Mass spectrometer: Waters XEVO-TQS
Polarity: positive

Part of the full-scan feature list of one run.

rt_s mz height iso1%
98 304.676 5.7e6 -
98 304.548 5.7e6 -
98 124.246 5.5e6 -
98 163.737 5.3e6 -
98 367.913 5.2e6 -
98 156.889 5.1e6 -
98 333.927 5.1e6 -
98 225.950 4.9e6 -
98 166.105 4.9e6 -
98 309.669 4.6e6 -
98 163.609 4.6e6 -
98 278.946 4.4e6 -
98 345.704 4.2e6 -
98 333.863 4.0e6 -
98 165.657 3.9e6 -
98 279.010 3.8e6 -
98 384.939 3.8e6 -
98 337.191 3.7e6 -
98 362.025 3.6e6 -
101 304.932 5.7e6 -
101 345.832 5.3e6 -
101 333.991 5.1e6 -
101 156.633 5.0e6 -
101 304.612 4.9e6 -
101 174.554 4.9e6 -
101 199.580 4.9e6 -
101 334.055 4.7e6 -
101 181.403 4.6e6 -
101 158.809 4.5e6 -
101 305.252 4.4e6 -
101 165.977 4.3e6 -
101 156.697 4.2e6 -
101 139.287 4.1e6 -
104 247.008 5.1e6 -
104 305.188 4.9e6 -
104 246.816 4.9e6 -
104 157.017 4.5e6 -
104 337.063 4.4e6 -
104 157.081 4.4e6 -
104 421.934 3.8e6 -
120 164.121 5.2e6 -
120 162.329 2.8e6 -
120 268.962 2.0e6 -
123 268.193 4.1e6 -
123 164.249 2.6e6 -
123 367.977 2.0e6 -
123 179.610 1.9e6 -
123 359.593 1.7e6 -
127 137.175 5.2e6 -
127 136.919 3.6e6 -
127 136.791 3.0e6 -
127 137.239 2.6e6 -
127 358.953 1.6e6 -
127 268.257 1.5e6 -
130 136.855 3.9e6 -
130 136.727 3.9e6 -
130 137.047 3.4e6 -
130 178.394 2.3e6 -
130 358.825 1.5e6 -
133 179.354 5.6e6 -
133 162.265 4.8e6 -
133 270.114 1.9e6 -
133 135.447 1.9e6 -
136 164.185 3.9e6 -
136 179.546 1.6e6 -
139 164.057 5.1e6 -
139 163.545 4.7e6 -
139 179.802 2.6e6 -
142 163.481 3.2e6 -
142 147.224 2.0e6 -
142 336.743 1.9e6 -
142 395.180 1.7e6 -
142 394.860 1.5e6 -
146 179.738 2.1e6 -
146 164.313 1.9e6 -
146 269.346 1.7e6 -
149 180.058 2.3e6 -
155 394.796 3.0e6 -
155 394.604 2.5e6 -
155 155.096 2.4e6 -
155 143.832 2.3e6 -
155 210.973 1.7e6 -
158 119.062 4.5e6 -
161 118.870 4.1e6 -
161 143.768 2.8e6 -
161 394.988 2.1e6 -
161 315.941 1.7e6 -
165 118.934 5.3e6 -
165 118.806 4.3e6 -
165 118.742 4.3e6 -
165 119.254 4.2e6 -
165 119.190 3.9e6 -
165 118.998 3.9e6 -
165 201.884 3.9e6 -
165 118.678 3.8e6 -
165 119.126 3.7e6 -
165 166.041 3.6e6 -
165 143.960 3.0e6 -
165 119.318 3.0e6 -
165 144.024 2.6e6 -
